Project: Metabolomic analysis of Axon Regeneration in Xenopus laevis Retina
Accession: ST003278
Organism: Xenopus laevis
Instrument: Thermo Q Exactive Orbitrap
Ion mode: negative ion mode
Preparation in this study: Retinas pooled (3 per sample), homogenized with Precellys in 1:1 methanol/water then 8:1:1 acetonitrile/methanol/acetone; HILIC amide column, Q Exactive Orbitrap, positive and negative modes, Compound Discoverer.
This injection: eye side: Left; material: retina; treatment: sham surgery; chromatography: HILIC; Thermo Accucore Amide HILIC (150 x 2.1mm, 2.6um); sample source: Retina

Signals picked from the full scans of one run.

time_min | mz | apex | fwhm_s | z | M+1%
4.43 | 248.9605 | 2.4e4 | 7 | 1 | 5
4.43 | 128.9585 | 2.4e4 | 3 | - | -
4.43 | 255.8222 | 2.3e4 | 7 | - | -
4.43 | 193.8150 | 2.2e4 | 7 | - | -
4.43 | 257.8193 | 2.0e4 | 7 | - | -
4.43 | 146.9377 | 1.7e4 | 7 | - | -
4.43 | 171.8703 | 1.7e4 | 8 | - | -
4.43 | 182.8960 | 1.5e4 | 6 | - | -
4.43 | 316.9480 | 1.3e4 | 7 | - | -
4.43 | 137.0081 | 1.2e4 | 4 | - | -
4.43 | 126.8800 | 1.1e4 | 7 | - | -
4.43 | 181.8992 | 1.1e4 | 7 | - | -
4.43 | 191.8545 | 9.4e3 | 7 | - | -
4.43 | 145.9408 | 9.4e3 | 8 | - | -
4.43 | 259.8163 | 8.8e3 | 7 | - | -
4.43 | 219.8551 | 8.1e3 | 7 | - | -
4.43 | 257.9191 | 6.8e3 | 7 | - | -
4.43 | 192.9283 | 6.8e3 | 7 | - | -
4.43 | 128.8770 | 6.3e3 | 7 | - | -
4.43 | 264.9346 | 5.8e3 | 6 | - | -
4.43 | 384.9357 | 5.7e3 | 4 | - | -
4.43 | 247.8902 | 5.2e3 | 15 | - | -
4.43 | 196.9465 | 5.0e3 | 8 | - | -
4.43 | 332.9221 | 4.8e3 | 7 | - | -
4.43 | 242.9435 | 4.3e3 | 15 | - | -
4.43 | 135.9700 | 4.1e3 | 8 | - | -
4.43 | 129.9747 | 4.1e3 | 7 | - | -
4.43 | 452.9231 | 4.0e3 | 7 | - | -
4.43 | 141.8671 | 3.4e3 | 7 | - | -
4.43 | 208.8263 | 3.2e3 | 8 | - | -
4.43 | 305.7757 | 3.2e3 | 7 | - | -
4.43 | 127.0002 | 3.0e3 | 6 | - | -
4.43 | 210.8235 | 3.0e3 | 6 | - | -
4.43 | 137.9090 | 2.5e3 | 19 | - | -
4.44 | 258.9160 | 6.6e3 | 7 | - | -
4.44 | 203.9468 | 6.6e3 | 8 | - | -
4.44 | 200.8050 | 6.1e3 | 6 | - | -
4.44 | 118.9296 | 6.1e3 | 8 | - | -
4.44 | 135.9119 | 5.5e3 | 7 | - | -
4.44 | 265.8511 | 4.2e3 | 9 | - | -
4.44 | 140.9118 | 4.0e3 | 5 | - | -
4.44 | 231.9315 | 4.0e3 | 6 | - | -
4.44 | 239.8583 | 3.6e3 | 7 | - | -
4.44 | 142.9089 | 3.4e3 | 18 | - | -
4.44 | 119.9459 | 3.3e3 | 8 | - | -
4.44 | 173.8673 | 3.2e3 | 8 | - | -
4.44 | 138.9059 | 3.1e3 | 6 | - | -
4.44 | 154.8977 | 3.1e3 | 5 | - | -
4.44 | 125.8830 | 3.0e3 | 7 | - | -
4.44 | 108.9008 | 3.0e3 | 5 | - | -
4.44 | 188.9712 | 3.0e3 | 18 | - | -
4.44 | 182.8993 | 3.0e3 | 7 | - | -
4.44 | 326.8301 | 2.8e3 | 16 | - | -
4.44 | 168.8354 | 2.6e3 | 6 | - | -
4.44 | 400.9095 | 2.5e3 | 8 | - | -
4.44 | 186.8635 | 2.4e3 | 8 | - | -
4.44 | 127.8801 | 2.3e3 | 10 | - | -
4.48 | 92.0058 | 2.1e4 | 4 | - | -
4.48 | 102.9556 | 1.4e4 | 6 | - | -
4.48 | 204.9437 | 8.2e3 | 7 | - | -
4.48 | 248.8870 | 7.3e3 | 10 | - | -
4.48 | 160.8380 | 7.2e3 | 4 | - | -
4.48 | 215.8682 | 6.5e3 | 5 | - | -
4.48 | 92.9268 | 5.4e3 | 5 | - | -
4.48 | 174.8642 | 5.3e3 | 7 | - | -
4.48 | 188.9326 | 4.9e3 | 9 | - | -
4.48 | 237.8612 | 4.7e3 | 7 | - | -
4.48 | 335.8622 | 4.2e3 | 7 | - | -
4.48 | 104.9527 | 4.1e3 | 7 | - | -
4.48 | 315.8043 | 4.1e3 | 8 | - | -
4.48 | 238.8581 | 3.9e3 | 7 | - | -
4.48 | 307.7726 | 3.7e3 | 7 | - | -
4.48 | 96.9589 | 3.6e3 | 5 | - | -
4.48 | 178.9037 | 3.3e3 | 7 | - | -
4.48 | 184.8858 | 3.3e3 | 15 | - | -
4.48 | 317.8014 | 3.2e3 | 8 | - | -
4.48 | 194.9147 | 3.1e3 | 7 | - | -
4.48 | 249.9418 | 3.1e3 | 7 | - | -
4.48 | 166.9235 | 2.8e3 | 25 | - | -
4.48 | 110.8979 | 2.8e3 | 6 | - | -
4.48 | 191.9283 | 2.7e3 | 8 | - | -
4.48 | 87.7147 | 2.5e3 | 4 | - | -
4.50 | 180.8990 | 4.5e4 | 5 | - | -
4.50 | 325.8332 | 5.6e3 | 7 | - | -
4.50 | 168.8748 | 3.2e3 | 7 | - | -
4.50 | 182.0219 | 2.6e3 | 6 | - | -
4.50 | 91.0007 | 2.6e3 | 8 | - | -
4.58 | 161.8415 | 2.8e4 | 5 | - | -
4.58 | 134.8639 | 2.8e4 | 4 | - | -
4.58 | 187.8604 | 2.6e4 | 4 | - | -
4.58 | 189.8575 | 1.7e4 | 4 | - | -
4.58 | 179.9021 | 1.3e4 | 4 | - | -
4.58 | 221.8521 | 9.8e3 | 4 | - | -
4.58 | 219.8550 | 9.8e3 | 4 | - | -
4.58 | 316.9481 | 6.1e3 | 3 | - | -
4.58 | 137.0080 | 5.0e3 | 3 | - | -
4.58 | 203.8439 | 4.9e3 | 22 | - | -
4.58 | 105.0181 | 4.6e3 | 4 | - | -
4.58 | 325.8333 | 2.8e3 | 5 | - | -
4.60 | 159.8443 | 2.0e4 | 5 | - | -
4.60 | 248.9605 | 1.2e4 | 3 | - | -
4.60 | 146.9377 | 5.7e3 | 8 | - | -
4.60 | 164.9265 | 5.3e3 | 4 | - | -
4.67 | 132.8668 | 4.0e4 | 8 | - | -
4.67 | 159.8443 | 3.0e4 | 4 | - | -
4.67 | 190.9278 | 2.8e4 | 3 | - | -
4.67 | 180.8990 | 2.1e4 | 8 | - | -
4.67 | 193.8150 | 2.0e4 | 4 | - | -
4.67 | 174.9554 | 1.8e4 | 8 | - | -
4.67 | 189.9310 | 1.6e4 | 5 | - | -
4.67 | 128.9585 | 1.3e4 | 4 | - | -
4.67 | 439.6844 | 9.8e3 | 4 | - | -
4.67 | 218.0932 | 8.4e3 | 8 | - | -
4.67 | 104.9527 | 5.7e3 | 6 | - | -
4.67 | 158.9777 | 5.7e3 | 4 | - | -
4.67 | 467.7156 | 5.1e3 | 8 | - | -
4.67 | 437.6875 | 4.6e3 | 6 | - | -
4.67 | 384.9356 | 4.6e3 | 5 | - | -
4.67 | 469.7126 | 4.5e3 | 5 | - | -
4.67 | 163.8461 | 3.5e3 | 16 | - | -
4.67 | 125.8830 | 3.3e3 | 4 | - | -
4.67 | 135.9119 | 2.9e3 | 25 | - | -
4.69 | 107.9927 | 5.8e3 | 8 | - | -
4.72 | 158.9902 | 1.5e4 | 12 | - | -
4.74 | 92.0058 | 1.7e4 | 7 | - | -
4.74 | 92.9268 | 1.4e4 | 4 | - | -
4.74 | 94.9238 | 9.9e3 | 4 | - | -
4.74 | 93.0067 | 6.8e3 | 8 | - | -
4.74 | 104.9527 | 5.0e3 | 3 | - | -
4.74 | 110.8979 | 2.7e3 | 24 | - | -
4.81 | 170.8701 | 4.1e4 | 6 | - | -
4.81 | 158.8459 | 4.0e4 | 4 | - | -
4.81 | 180.9724 | 3.3e4 | 6 | - | -
4.81 | 92.9268 | 2.5e4 | 6 | - | -
4.81 | 180.8991 | 2.3e4 | 7 | - | -
4.81 | 248.9605 | 2.1e4 | 7 | - | -
4.81 | 259.8164 | 2.0e4 | 3 | - | -
4.81 | 102.9556 | 2.0e4 | 3 | - | -
4.81 | 92.0058 | 1.8e4 | 5 | - | -
4.81 | 187.8604 | 1.2e4 | 6 | - | -
4.81 | 316.9480 | 1.0e4 | 7 | - | -
4.81 | 441.6814 | 1.0e4 | 6 | - | -
4.81 | 104.9526 | 8.0e3 | 5 | - | -
4.81 | 93.0067 | 7.3e3 | 6 | - | -
4.81 | 84.9499 | 6.2e3 | 6 | - | -
4.81 | 264.9346 | 5.8e3 | 6 | - | -
4.81 | 107.9927 | 5.3e3 | 6 | - | -
4.81 | 108.9008 | 5.0e3 | 14 | - | -
4.81 | 196.9465 | 4.8e3 | 8 | - | -
4.81 | 96.9589 | 4.3e3 | 7 | - | -
4.81 | 118.9297 | 4.3e3 | 23 | - | -
4.81 | 413.6502 | 4.0e3 | 16 | - | -
4.81 | 332.9222 | 3.7e3 | 12 | - | -
4.81 | 411.6531 | 3.4e3 | 16 | - | -
4.81 | 119.9459 | 3.2e3 | 8 | - | -
4.81 | 229.8294 | 2.8e3 | 22 | - | -
4.81 | 70.9448 | 2.6e3 | 18 | - | -
4.81 | 128.9981 | 2.5e3 | 16 | - | -
4.81 | 287.7151 | 2.4e3 | 8 | - | -
4.83 | 159.8443 | 4.3e4 | 5 | - | -
4.83 | 163.8386 | 3.0e4 | 5 | - | -
4.83 | 193.8151 | 2.6e4 | 7 | - | -
4.83 | 174.9554 | 1.8e4 | 5 | - | -
4.83 | 253.8269 | 4.6e3 | 9 | - | -
4.83 | 258.8191 | 4.4e3 | 15 | - | -
4.83 | 217.8652 | 3.9e3 | 6 | - | -
4.83 | 242.9434 | 3.0e3 | 13 | - | -
4.83 | 188.9326 | 2.8e3 | 10 | - | -
4.85 | 171.8703 | 1.7e4 | 6 | - | -
4.85 | 126.8800 | 6.8e3 | 6 | - | -
4.85 | 238.9315 | 5.5e3 | 6 | - | -
4.85 | 231.9315 | 3.8e3 | 14 | - | -
4.86 | 190.9279 | 3.7e4 | 5 | - | -
4.86 | 180.8989 | 2.8e4 | 5 | - | -
4.86 | 209.8334 | 2.8e4 | 7 | - | -
4.86 | 172.8672 | 2.6e4 | 7 | - | -
4.86 | 102.9556 | 2.2e4 | 4 | - | -
4.86 | 134.8639 | 2.1e4 | 5 | - | -
4.86 | 189.9310 | 2.0e4 | 7 | - | -
4.86 | 221.8521 | 1.8e4 | 6 | - | -
4.86 | 219.8550 | 1.8e4 | 6 | - | -
4.86 | 94.9239 | 1.6e4 | 6 | - | -
4.86 | 137.0082 | 1.0e4 | 7 | - | -
4.86 | 265.8511 | 1.0e4 | 12 | - | -
4.86 | 105.0181 | 1.0e4 | 5 | - | -
4.86 | 104.9527 | 8.5e3 | 4 | - | -
4.86 | 170.9435 | 8.0e3 | 6 | - | -
4.86 | 443.6785 | 7.0e3 | 13 | - | -
4.86 | 267.8482 | 6.7e3 | 12 | - | -
4.86 | 256.8219 | 6.6e3 | 7 | - | -
4.86 | 384.9357 | 6.5e3 | 9 | - | -
4.86 | 223.8492 | 5.0e3 | 16 | - | -
4.86 | 161.8490 | 4.9e3 | 7 | - | -
4.86 | 116.0028 | 4.8e3 | 10 | - | -
4.86 | 211.8305 | 3.9e3 | 7 | - | -
4.86 | 238.8580 | 3.2e3 | 10 | - | -
4.86 | 239.8583 | 3.1e3 | 6 | - | -
4.86 | 206.8397 | 2.4e3 | 24 | - | -
4.86 | 72.9418 | 2.2e3 | 16 | - | -
4.93 | 92.9268 | 2.2e4 | 5 | - | -
4.93 | 102.9556 | 2.0e4 | 4 | - | -
4.93 | 94.9238 | 1.4e4 | 5 | - | -
4.93 | 193.8150 | 1.4e4 | 4 | - | -
4.93 | 179.9020 | 8.7e3 | 4 | - | -
4.93 | 104.9526 | 5.7e3 | 4 | - | -
4.93 | 96.9209 | 2.7e3 | 19 | - | -
4.95 | 190.9279 | 2.5e4 | 5 | - | -
4.95 | 170.8701 | 2.4e4 | 6 | - | -
4.95 | 172.8672 | 2.0e4 | 10 | - | -
4.95 | 134.8639 | 1.4e4 | 6 | - | -
4.95 | 128.9585 | 1.1e4 | 5 | - | -
4.95 | 221.8521 | 9.0e3 | 5 | - | -
4.95 | 219.8550 | 9.0e3 | 4 | - | -
4.95 | 198.8079 | 8.4e3 | 5 | - | -
4.95 | 136.8621 | 5.8e3 | 6 | - | -
4.95 | 189.8575 | 4.9e3 | 5 | - | -
4.95 | 203.8440 | 3.2e3 | 6 | - | -
4.95 | 219.8450 | 2.6e3 | 8 | - | -
4.97 | 161.8415 | 4.1e4 | 5 | - | -
4.97 | 159.8443 | 3.0e4 | 5 | - | -
4.97 | 259.8163 | 2.4e4 | 9 | - | -
4.97 | 132.8668 | 2.4e4 | 5 | - | -
4.97 | 169.8732 | 1.3e4 | 6 | - | -
4.97 | 164.9265 | 7.8e3 | 5 | - | -
4.97 | 253.8269 | 5.0e3 | 5 | - | -
4.97 | 119.9459 | 4.0e3 | 5 | - | -
4.97 | 172.9405 | 3.6e3 | 14 | - | -
4.97 | 128.8770 | 3.1e3 | 4 | - | -
4.97 | 188.9711 | 2.4e3 | 6 | - | -
5.04 | 180.9724 | 3.9e4 | 3 | - | -
5.04 | 190.9279 | 3.4e4 | 3 | - | -
5.04 | 180.8990 | 2.8e4 | 4 | - | -
5.04 | 163.8386 | 2.8e4 | 4 | - | -
5.04 | 248.9605 | 2.5e4 | 4 | - | -
5.04 | 174.9554 | 1.5e4 | 4 | - | -
5.04 | 219.8550 | 1.2e4 | 4 | - | -
5.04 | 316.9480 | 9.7e3 | 4 | - | -
5.04 | 182.8960 | 9.6e3 | 4 | - | -
5.04 | 170.9435 | 9.4e3 | 4 | - | -
5.04 | 104.9527 | 8.9e3 | 4 | - | -
5.04 | 150.8857 | 8.9e3 | 4 | - | -
5.04 | 187.8604 | 8.8e3 | 7 | - | -
5.04 | 439.6845 | 8.6e3 | 9 | - | -
5.04 | 152.8828 | 7.8e3 | 4 | - | -
5.04 | 126.8799 | 7.6e3 | 4 | - | -
5.04 | 92.0058 | 7.6e3 | 8 | - | -
5.04 | 137.0081 | 7.6e3 | 4 | - | -
5.04 | 265.8511 | 7.5e3 | 4 | - | -
5.04 | 238.9315 | 7.0e3 | 4 | - | -
5.04 | 136.9088 | 7.0e3 | 6 | - | -
5.04 | 384.9356 | 5.9e3 | 4 | - | -
5.04 | 160.8380 | 5.8e3 | 6 | - | -
5.04 | 253.8269 | 5.7e3 | 4 | - | -
5.04 | 248.8870 | 5.6e3 | 4 | - | -
5.04 | 256.8221 | 5.2e3 | 6 | - | -
5.04 | 140.9118 | 4.8e3 | 10 | - | -
5.04 | 244.0957 | 4.8e3 | 9 | - | -
5.04 | 258.9160 | 4.7e3 | 6 | - | -
5.04 | 160.9146 | 4.6e3 | 6 | - | -
5.04 | 237.8612 | 4.6e3 | 4 | - | -
5.04 | 127.0002 | 4.2e3 | 4 | - | -
5.04 | 220.7974 | 3.8e3 | 21 | - | -
5.04 | 264.9346 | 3.6e3 | 4 | - | -
5.04 | 261.8134 | 3.3e3 | 3 | - | -
5.04 | 156.8947 | 3.0e3 | 10 | - | -
5.04 | 154.8976 | 3.0e3 | 7 | - | -
5.04 | 306.9194 | 2.8e3 | 9 | - | -
5.04 | 154.8798 | 2.8e3 | 3 | - | -
5.04 | 166.9235 | 2.5e3 | 7 | - | -
5.04 | 154.9178 | 2.5e3 | 7 | - | -
5.04 | 228.9027 | 2.5e3 | 10 | - | -
5.11 | 105.0181 | 5.0e3 | 4 | - | -
5.12 | 82.9706 | 2.2e4 | 8 | - | -
5.12 | 94.9238 | 8.3e3 | 9 | - | -
5.14 | 257.8193 | 4.0e4 | 5 | - | -
5.14 | 255.8222 | 3.7e4 | 5 | - | -
5.14 | 158.8459 | 3.0e4 | 5 | - | -
5.14 | 161.8415 | 2.4e4 | 5 | - | -
5.14 | 190.9279 | 2.3e4 | 4 | - | -
5.14 | 132.8668 | 1.8e4 | 5 | - | -
5.14 | 180.8990 | 1.7e4 | 4 | - | -
5.14 | 159.8443 | 1.5e4 | 5 | - | -
5.14 | 259.8164 | 1.4e4 | 5 | - | -
5.14 | 134.8639 | 1.2e4 | 5 | - | -
5.14 | 219.8551 | 1.2e4 | 4 | - | -
5.14 | 221.8522 | 9.9e3 | 4 | - | -
5.14 | 316.9480 | 8.5e3 | 5 | - | -
5.14 | 189.9310 | 8.5e3 | 5 | - | -
5.14 | 170.9435 | 8.5e3 | 5 | - | -
5.14 | 82.9529 | 6.2e3 | 7 | - | -
5.14 | 126.8800 | 5.3e3 | 5 | - | -
5.14 | 137.0081 | 5.2e3 | 4 | - | -
5.14 | 439.6845 | 5.1e3 | 4 | - | -
5.14 | 441.6814 | 4.8e3 | 4 | - | -
5.14 | 196.8108 | 4.4e3 | 12 | - | -
5.14 | 258.9159 | 4.0e3 | 5 | - | -
5.14 | 443.6785 | 3.8e3 | 4 | - | -
5.14 | 162.9117 | 3.5e3 | 9 | - | -
5.18 | 166.8323 | 8.6e3 | 4 | - | -
5.25 | 82.9706 | 2.2e4 | 4 | - | -
5.25 | 190.9278 | 1.6e4 | 4 | - | -
5.25 | 102.9556 | 1.4e4 | 4 | - | -
5.25 | 94.9238 | 7.3e3 | 5 | - | -
5.25 | 82.9528 | 5.9e3 | 6 | - | -
5.25 | 105.0181 | 4.6e3 | 4 | - | -
5.25 | 104.9526 | 3.8e3 | 4 | - | -
5.25 | 93.0067 | 3.0e3 | 7 | - | -
5.28 | 316.9479 | 8.1e3 | 4 | - | -
5.28 | 128.9585 | 7.9e3 | 5 | - | -
5.28 | 441.6812 | 3.2e3 | 9 | - | -
5.35 | 94.9238 | 1.0e4 | 7 | - | -
5.35 | 92.0058 | 9.5e3 | 7 | - | -
5.37 | 257.8193 | 4.3e4 | 4 | - | -
5.37 | 158.8459 | 4.1e4 | 4 | - | -
5.37 | 255.8221 | 3.8e4 | 4 | - | -
5.37 | 180.9724 | 3.0e4 | 5 | - | -
5.37 | 190.9279 | 2.9e4 | 4 | - | -
5.37 | 170.8701 | 2.7e4 | 4 | - | -
5.37 | 201.8016 | 2.6e4 | 4 | - | -
5.37 | 180.8990 | 2.2e4 | 4 | - | -
5.37 | 166.8324 | 2.0e4 | 4 | - | -
5.37 | 248.9605 | 1.8e4 | 5 | - | -
5.37 | 172.8671 | 1.7e4 | 5 | - | -
5.37 | 163.8386 | 1.3e4 | 5 | - | -
5.37 | 128.9585 | 1.3e4 | 4 | - | -
5.37 | 221.8521 | 1.1e4 | 8 | - | -
5.37 | 219.8550 | 1.1e4 | 6 | - | -
5.37 | 189.9310 | 1.1e4 | 4 | - | -
5.37 | 174.9554 | 1.0e4 | 4 | - | -
5.37 | 170.9435 | 1.0e4 | 5 | - | -
5.37 | 193.8151 | 9.6e3 | 4 | - | -
5.37 | 316.9480 | 9.3e3 | 5 | - | -
5.37 | 187.8604 | 9.0e3 | 4 | - | -
5.37 | 146.9377 | 8.5e3 | 7 | - | -
5.37 | 169.8732 | 7.7e3 | 4 | - | -
5.37 | 238.9315 | 7.1e3 | 5 | - | -
5.37 | 150.8857 | 7.0e3 | 6 | - | -
5.37 | 104.9527 | 6.7e3 | 5 | - | -
5.37 | 248.8870 | 6.7e3 | 4 | - | -
5.37 | 265.8510 | 6.5e3 | 5 | - | -
5.37 | 179.9021 | 5.9e3 | 5 | - | -
5.37 | 126.8799 | 5.9e3 | 5 | - | -
5.37 | 204.9436 | 5.8e3 | 5 | - | -
5.37 | 152.8828 | 5.7e3 | 6 | - | -
5.37 | 218.0932 | 5.4e3 | 5 | - | -
5.37 | 136.8621 | 5.3e3 | 3 | - | -
5.37 | 171.8702 | 4.6e3 | 7 | - | -
5.37 | 258.9160 | 4.5e3 | 4 | - | -
5.37 | 189.8575 | 4.4e3 | 5 | - | -
5.37 | 136.9088 | 4.3e3 | 4 | - | -
5.37 | 384.9357 | 4.2e3 | 6 | - | -
5.37 | 228.9026 | 4.1e3 | 6 | - | -
5.37 | 223.8492 | 4.0e3 | 5 | - | -
5.37 | 119.9459 | 3.9e3 | 5 | - | -
5.37 | 128.8770 | 3.8e3 | 6 | - | -
5.37 | 172.9405 | 3.7e3 | 6 | - | -
5.37 | 238.8580 | 3.6e3 | 6 | - | -
5.37 | 264.9345 | 3.6e3 | 9 | - | -
5.37 | 253.8267 | 3.0e3 | 4 | - | -
5.37 | 174.8642 | 2.8e3 | 8 | - | -
5.37 | 332.9221 | 2.8e3 | 4 | - | -
5.37 | 230.8996 | 2.5e3 | 5 | - | -
5.37 | 235.9260 | 2.3e3 | 9 | - | -
5.37 | 194.9148 | 2.2e3 | 5 | - | -
5.40 | 82.9706 | 2.5e4 | 7 | - | -
5.40 | 92.9268 | 1.6e4 | 6 | - | -
5.40 | 134.8638 | 5.6e3 | 9 | - | -
5.47 | 195.8103 | 3.7e4 | 4 | - | -
5.47 | 255.8221 | 1.2e4 | 4 | - | -
5.47 | 257.8193 | 1.1e4 | 4 | - | -
5.47 | 190.9279 | 9.4e3 | 4 | - | -
5.47 | 170.8700 | 7.2e3 | 4 | - | -
5.47 | 161.8415 | 5.1e3 | 4 | - | -
5.47 | 172.8671 | 4.5e3 | 5 | - | -
5.49 | 92.9268 | 3.1e3 | 4 | - | -
5.60 | 180.9724 | 3.6e4 | 6 | - | -
5.60 | 248.9605 | 2.2e4 | 4 | - | -
5.60 | 170.8701 | 1.3e4 | 4 | - | -
5.60 | 132.8668 | 1.1e4 | 3 | - | -
5.60 | 172.8671 | 8.6e3 | 5 | - | -
5.60 | 180.8990 | 8.6e3 | 4 | - | -
5.60 | 128.9585 | 7.2e3 | 5 | - | -
5.60 | 127.0002 | 4.5e3 | 6 | - | -
5.60 | 166.8324 | 4.1e3 | 4 | - | -
5.60 | 174.9554 | 3.7e3 | 4 | - | -
5.60 | 137.0082 | 3.5e3 | 5 | - | -
5.60 | 230.8997 | 3.3e3 | 3 | - | -
5.61 | 172.0873 | 3.3e4 | 4 | 1 | 11
5.61 | 80.9736 | 2.4e4 | 4 | - | -
5.61 | 102.9556 | 1.6e4 | 3 | - | -
5.61 | 170.9435 | 1.4e4 | 4 | - | -
5.61 | 190.9279 | 1.3e4 | 4 | - | -
5.61 | 208.0643 | 1.2e4 | 5 | - | -
5.61 | 238.9315 | 9.0e3 | 4 | - | -
5.61 | 134.8638 | 7.9e3 | 4 | - | -
5.61 | 316.9480 | 7.7e3 | 5 | - | -
5.61 | 104.9527 | 6.5e3 | 4 | - | -
5.61 | 210.0613 | 5.5e3 | 4 | - | -
5.61 | 258.9160 | 5.3e3 | 5 | - | -
5.61 | 189.9310 | 5.2e3 | 3 | - | -
